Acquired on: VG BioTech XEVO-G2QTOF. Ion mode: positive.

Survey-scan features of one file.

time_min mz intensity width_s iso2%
1.98 127.035 1.4e2 2 -
1.99 349.094 1.9e2 3 -
1.99 326.151 1.8e2 4 -
1.99 181.055 1.7e2 3 -
2.00 184.059 2.9e2 4 -
2.00 409.053 2.7e2 2 -
2.00 412.078 1.7e2 6 -
2.00 197.078 1.6e2 6 -
2.01 138.090 3.7e2 5 -
2.01 202.955 2.2e2 6 -
2.01 183.065 2.0e2 4 -
2.01 351.073 1.7e2 7 -
2.01 165.055 4.1e2 6 -
2.01 175.087 4.0e2 5 -
2.01 121.065 2.7e2 6 -
2.01 259.079 1.9e2 4 -
2.01 169.980 1.6e2 7 -
2.02 605.236 6.1e2 6 -
2.02 313.090 6.0e2 7 -
2.02 410.156 5.5e2 4 -
2.02 147.066 3.6e2 8 -
2.02 111.044 3.4e2 6 -
2.02 371.152 2.5e2 6 -
2.02 95.050 2.1e2 6 -
2.02 171.991 1.9e2 7 -
2.03 139.039 3.9e2 7 -
2.03 217.070 3.0e2 5 -
2.03 353.133 2.7e2 5 -
2.03 310.058 1.7e2 9 -
2.03 147.930 1.5e2 5 -
2.07 129.053 4.5e2 6 -
2.07 605.250 3.9e2 5 -
2.07 209.091 3.9e2 4 -
2.07 291.084 3.4e2 6 -
2.07 605.226 3.1e2 6 -
2.07 163.059 2.7e2 4 -
2.08 85.029 4.2e2 4 -
2.08 371.143 4.1e2 5 -
2.08 233.982 3.9e2 6 -
2.08 282.157 3.8e2 3 -
2.08 144.066 3.2e2 5 -
2.08 304.095 2.9e2 5 -
2.08 148.060 2.7e2 9 -
2.08 383.146 2.0e2 4 -
2.08 305.058 1.7e2 3 -
2.08 321.050 1.5e2 6 -
2.08 309.096 1.3e2 5 -
2.09 166.071 3.6e2 4 -
2.09 110.019 1.9e2 9 -
2.09 305.969 1.8e2 1 -
2.10 166.087 4.8e2 9 -
2.10 229.104 3.6e2 6 -
2.10 310.187 2.7e2 3 -
2.10 97.030 2.0e2 5 -
2.10 181.047 6.4e2 4 -
2.10 180.105 2.0e2 4 -
2.10 120.081 1.7e2 10 -
2.11 181.051 6.3e2 6 -
2.11 343.154 2.4e2 3 -
2.11 476.113 2.2e2 2 -
2.11 539.119 1.8e2 4 -
2.11 120.077 1.5e2 8 -
2.11 286.141 1.5e2 3 -
2.12 130.049 2.2e2 3 -
2.12 184.986 1.4e2 4 -
2.12 251.140 2.1e2 2 -
2.12 98.984 1.9e2 5 -
2.12 110.021 1.6e2 3 -
2.13 169.971 1.4e2 4 -
2.13 209.046 3.1e2 1 -
2.13 169.049 2.3e2 1 -
2.13 272.075 2.0e2 5 -
2.13 353.079 1.7e2 3 -
2.13 190.047 1.3e2 3 -
2.14 352.238 2.9e2 2 -
2.14 259.129 1.7e2 3 -
2.14 195.074 1.3e2 1 -
2.14 88.112 5.2e2 3 -
2.14 345.142 4.3e2 4 -
2.14 128.950 3.9e2 3 -
2.14 129.053 1.8e2 2 -
2.14 438.273 1.4e2 2 -
2.14 286.138 1.9e2 2 -
2.14 169.980 1.8e2 2 -
2.15 369.077 1.5e2 2 -
2.15 195.065 1.9e2 1 -
2.15 127.572 1.8e2 6 -
2.16 150.072 3.8e2 5 -
2.16 538.124 2.4e2 2 -
2.16 515.127 2.1e2 1 -
2.16 130.006 2.0e2 2 -
2.16 150.575 1.6e2 3 -
2.16 313.091 1.7e2 4 -
2.17 120.078 1.3e2 4 -
2.18 144.102 3.2e2 3 -
2.18 307.080 3.0e2 3 -
2.18 370.241 2.7e2 3 -
2.18 327.110 2.6e2 5 -
2.18 353.080 1.7e2 4 -
2.18 426.027 3.1e2 4 -
2.18 328.198 2.1e2 3 -
2.18 181.048 1.5e2 12 -
2.18 388.126 1.3e2 4 -
2.19 147.066 3.7e2 4 -
2.19 129.055 2.7e2 4 -
2.19 467.044 2.1e2 5 -
2.19 372.110 1.7e2 3 -
2.19 371.105 3.3e2 4 -
2.19 171.995 1.9e2 5 -
2.19 175.061 1.7e2 3 -
2.19 308.099 1.6e2 4 -
2.19 189.069 1.5e2 4 -
2.19 443.151 1.4e2 5 -
2.22 368.105 4.8e2 4 -
2.22 157.050 4.7e2 4 -
2.22 286.130 3.7e2 3 -
2.22 106.064 2.8e2 3 -
2.22 85.028 1.5e2 3 -
2.22 206.044 1.5e2 5 -
2.23 158.080 4.2e2 3 -
2.23 251.138 2.6e2 5 -
2.23 111.043 2.3e2 5 -
2.23 95.049 1.4e2 5 -
2.23 353.087 3.4e2 2 -
2.23 182.985 3.0e2 7 -
2.23 380.150 2.9e2 2 -
2.23 116.071 1.8e2 10 -
2.24 307.083 4.6e2 7 -
2.24 385.086 3.4e2 3 -
2.24 171.991 2.0e2 6 -
2.24 199.987 1.7e2 4 -
2.24 138.056 2.2e2 3 -
2.25 147.043 4.3e2 4 -
2.25 337.092 3.1e2 6 -
2.25 138.053 3.1e2 3 -
2.25 137.062 1.6e2 6 -
2.26 385.081 3.9e2 4 -
2.26 605.233 3.4e2 2 -
2.26 311.108 1.4e2 2 -
2.26 512.224 2.0e2 2 -
2.26 113.060 1.3e2 7 -
2.27 289.091 4.8e2 2 -
2.27 127.037 2.4e2 6 -
2.27 209.092 1.6e2 4 -
2.28 512.208 5.9e2 3 -
2.28 121.064 5.3e2 3 -
2.28 308.086 4.4e2 10 -
2.28 167.067 3.6e2 3 -
2.28 605.245 2.8e2 4 -
2.28 103.053 1.4e2 5 -
2.29 138.091 5.7e2 3 -
2.29 361.144 5.5e2 5 -
2.29 325.096 4.4e2 3 -
2.29 155.068 1.4e2 6 -
2.30 361.135 3.9e2 4 -
2.30 186.956 3.0e2 15 -
2.30 325.083 2.2e2 4 -
2.30 168.063 1.3e2 4 -
2.31 207.068 1.9e2 5 -
2.32 165.056 4.2e2 5 -
2.32 171.100 2.4e2 2 -
2.32 136.072 1.9e2 2 -
2.32 283.167 1.4e2 2 -
2.33 110.019 4.3e2 7 -
2.33 127.076 3.3e2 4 -
2.33 169.975 2.8e2 6 -
2.33 181.074 2.8e2 5 -
2.33 422.198 1.3e2 5 -
2.34 415.099 6.1e2 5 -
2.34 165.053 5.6e2 4 -
2.34 137.059 3.7e2 5 -
2.34 113.963 3.4e2 4 -
2.34 182.984 2.4e2 9 -
2.37 158.004 3.7e2 5 -
2.37 709.184 2.8e2 4 -
2.37 307.085 2.7e2 2 -
2.37 143.034 1.6e2 4 -
2.37 154.987 1.4e2 3 -
2.37 128.951 4.1e2 12 -
2.37 200.092 1.3e2 5 -
2.38 148.059 2.3e2 14 -
2.38 384.115 3.3e2 2 -
2.38 206.117 2.1e2 2 -
2.38 195.123 1.3e2 2 -
2.38 483.198 2.2e2 3 -
2.39 320.166 2.3e2 4 -
2.39 227.103 2.0e2 2 -
2.39 112.016 1.7e2 4 -
2.39 156.964 1.5e2 1 -
2.39 355.158 1.3e2 2 -
2.39 202.951 4.8e2 22 -
2.39 158.117 2.7e2 1 -
2.39 130.009 2.3e2 2 -
2.39 308.083 2.3e2 1 -
2.39 418.174 2.1e2 4 -
2.39 279.131 2.1e2 1 -
2.39 102.012 2.0e2 5 -
2.39 112.075 1.6e2 9 -
2.39 184.981 1.5e2 6 -
2.39 129.015 1.4e2 2 -
2.40 111.020 4.0e2 2 -
2.40 182.084 1.9e2 2 -
2.40 385.117 2.4e2 2 -
2.40 89.505 1.4e2 2 -
2.40 169.977 3.1e2 2 -
2.40 331.070 1.8e2 4 -
2.40 183.063 1.6e2 2 -
2.40 145.045 1.5e2 2 -
2.41 331.079 4.3e2 3 -
2.41 158.001 4.3e2 3 -
2.41 279.136 3.5e2 2 -
2.41 125.059 2.9e2 2 -
2.41 186.956 2.7e2 3 -
2.41 346.034 2.4e2 2 -
2.41 113.059 2.9e2 6 -
2.41 308.094 2.8e2 8 -
2.42 155.035 3.8e2 4 -
2.42 127.040 1.7e2 2 -
2.42 138.053 1.5e2 2 -
2.43 155.031 3.3e2 3 -
2.43 141.955 1.6e2 2 -
2.43 169.975 3.2e2 2 -
2.43 177.052 2.7e2 7 -
2.43 130.007 2.0e2 8 -
2.43 313.068 1.5e2 9 -
2.43 165.056 1.3e2 6 -
2.44 158.079 3.0e2 4 -
2.44 221.121 2.6e2 3 -
2.44 733.150 2.4e2 6 -
2.44 110.022 2.2e2 2 -
2.44 251.134 1.9e2 2 -
2.44 157.132 1.4e2 2 -
2.44 201.077 1.4e2 4 -
2.45 355.151 6.4e2 4 -
2.45 447.113 2.4e2 7 -
2.45 70.064 1.6e2 2 -
2.45 199.987 1.3e2 11 -
2.46 181.048 3.6e2 7 -
2.46 157.047 3.6e2 7 -
2.46 762.111 3.5e2 6 -
2.46 727.220 2.6e2 5 -
2.46 295.061 1.9e2 7 -
2.48 382.060 5.0e2 6 -
2.48 706.158 4.9e2 7 -
2.48 193.070 4.5e2 6 -
2.48 179.034 4.2e2 7 -
2.48 736.661 3.9e2 5 -
2.48 747.170 3.1e2 7 -
2.48 516.140 2.8e2 9 -
2.48 726.226 2.8e2 6 -
2.48 736.143 2.6e2 6 -
2.48 447.120 2.3e2 7 -
2.48 135.045 2.0e2 5 -
2.48 323.056 1.7e2 10 -
2.48 111.043 1.4e2 7 -
2.52 298.164 5.9e2 6 -
2.52 397.199 4.1e2 7 -
2.52 692.172 3.9e2 10 -
2.52 353.090 3.4e2 4 -
2.52 706.180 3.1e2 8 -
2.52 735.154 2.0e2 7 -
2.54 320.172 3.8e2 6 -
2.54 387.204 2.7e2 4 -
2.55 516.127 5.5e2 4 -
2.55 487.124 3.3e2 3 -
2.55 497.104 1.8e2 8 -
2.55 339.162 1.6e2 5 -
2.55 169.981 1.4e2 8 -
2.56 308.088 2.6e2 14 -
2.56 145.049 1.7e2 8 -
2.56 723.183 1.5e2 7 -
2.56 323.065 1.5e2 6 -
2.56 182.985 2.3e2 2 -
2.56 151.077 1.6e2 2 -
2.56 153.054 1.6e2 9 -
2.56 281.105 1.4e2 3 -
2.57 342.212 5.2e2 2 -
2.57 281.098 3.7e2 2 -
2.57 381.052 1.4e2 7 -
2.57 180.065 1.4e2 4 -
2.58 105.069 6.1e2 4 -
2.58 135.102 2.7e2 3 -
2.58 113.057 2.0e2 3 -
2.58 112.019 1.8e2 4 -
2.59 139.039 4.2e2 2 -
2.59 122.095 3.7e2 3 -
2.59 187.095 1.8e2 3 -
2.60 186.955 2.2e2 6 -
2.60 153.091 1.6e2 3 -
2.60 154.989 1.5e2 15 -
2.60 98.985 1.4e2 4 -
2.60 518.139 6.0e2 7 -
2.60 303.141 1.4e2 2 -
2.61 515.108 4.0e2 6 -
2.61 130.969 3.3e2 4 -
2.61 711.201 3.2e2 5 -
2.61 111.019 2.9e2 14 -
2.61 273.061 2.8e2 5 -
2.62 325.067 4.5e2 4 -
2.62 202.952 3.0e2 5 -
2.62 500.133 2.4e2 10 -
2.62 115.075 2.2e2 5 -
2.62 689.188 1.7e2 5 -
2.62 693.174 1.4e2 4 -
2.65 193.068 5.9e2 6 -
2.65 747.145 4.6e2 7 -
2.65 727.224 2.0e2 8 -
2.66 193.073 4.9e2 8 -
2.66 762.096 4.4e2 6 -
2.66 762.123 4.2e2 7 -
2.66 129.054 3.3e2 8 -
2.66 224.128 3.2e2 4 -
2.66 760.098 2.8e2 4 -
2.66 148.060 2.5e2 8 -
2.66 764.108 2.4e2 5 -
2.66 1064.296 1.5e2 8 -
2.67 157.050 4.4e2 3 -
2.67 111.046 2.2e2 6 -
2.67 163.011 2.0e2 5 -
2.67 761.082 1.8e2 5 -
2.68 391.040 6.3e2 4 -
2.68 325.095 4.8e2 8 -
2.68 239.095 4.0e2 4 -
2.68 375.104 1.6e2 8 -
2.68 334.152 1.4e2 5 -
2.70 165.052 4.9e2 10 -
2.70 288.016 3.8e2 7 -
2.70 763.133 3.6e2 8 -
2.70 1471.309 2.9e2 6 -
2.70 601.076 1.8e2 4 -
2.70 1470.288 1.8e2 5 -
2.70 601.098 1.6e2 4 -
2.70 488.128 1.5e2 9 -
2.70 1119.243 1.5e2 4 -
2.70 1444.853 1.3e2 4 -
2.72 871.226 6.2e2 7 -
2.72 135.044 3.8e2 6 -
2.72 501.141 2.8e2 9 -
2.72 1470.260 1.5e2 8 -
2.72 1087.249 1.4e2 4 -
2.74 692.205 6.2e2 9 -
2.74 762.112 5.0e2 6 -
2.74 747.157 4.7e2 5 -
2.74 141.958 3.6e2 16 -
2.74 308.092 2.3e2 6 -
2.74 853.203 1.7e2 7 -
2.74 1061.256 1.6e2 13 -
2.74 726.228 1.5e2 12 -
2.75 689.177 3.6e2 9 -
2.75 516.112 1.9e2 10 -
2.80 705.177 3.8e2 12 -
2.80 531.154 2.9e2 3 -
2.80 130.048 1.5e2 10 -
2.81 281.100 5.7e2 4 -
2.81 146.060 3.8e2 4 -
2.81 196.062 2.7e2 3 -
2.81 919.276 2.0e2 4 -
2.81 143.038 1.4e2 6 -
2.81 565.160 1.3e2 6 -
2.82 114.091 4.3e2 4 -
2.82 164.068 3.2e2 4 -
2.82 130.008 2.4e2 4 -
2.82 687.164 1.9e2 8 -
2.82 192.068 1.6e2 3 -
2.83 413.143 5.6e2 4 -
2.83 337.085 3.1e2 5 -
2.84 344.110 5.8e2 6 -
2.84 135.078 4.1e2 5 -
2.84 137.060 2.6e2 3 -
2.84 327.108 2.5e2 4 -
2.84 202.951 2.3e2 7 -
2.84 449.041 1.9e2 3 -
2.84 295.057 1.9e2 8 -
2.84 112.017 1.6e2 17 -
2.85 302.122 4.2e2 4 -
2.85 723.213 1.9e2 8 -
2.85 518.131 1.8e2 4 -
2.85 308.082 1.8e2 8 -
2.86 354.088 2.2e2 4 -
2.86 182.078 1.7e2 2 -
2.86 158.081 1.3e2 6 -
2.87 343.074 2.2e2 6 -
2.87 169.086 2.0e2 4 -
2.87 323.120 1.8e2 5 -
2.87 128.955 1.4e2 4 -
2.88 344.115 5.1e2 4 -
2.88 177.056 4.2e2 6 -
2.88 327.117 2.5e2 7 -
2.88 182.983 1.9e2 18 -
2.88 382.059 1.4e2 7 -
2.89 487.145 2.4e2 4 -
2.89 308.088 2.1e2 4 -
2.89 143.039 1.8e2 7 -
2.92 414.067 3.9e2 6 -
2.92 693.195 2.9e2 5 -
2.92 242.140 2.2e2 9 -
2.92 303.047 1.7e2 7 -
2.92 826.118 1.6e2 8 -
2.94 707.179 3.5e2 12 -
2.94 709.176 2.9e2 8 -
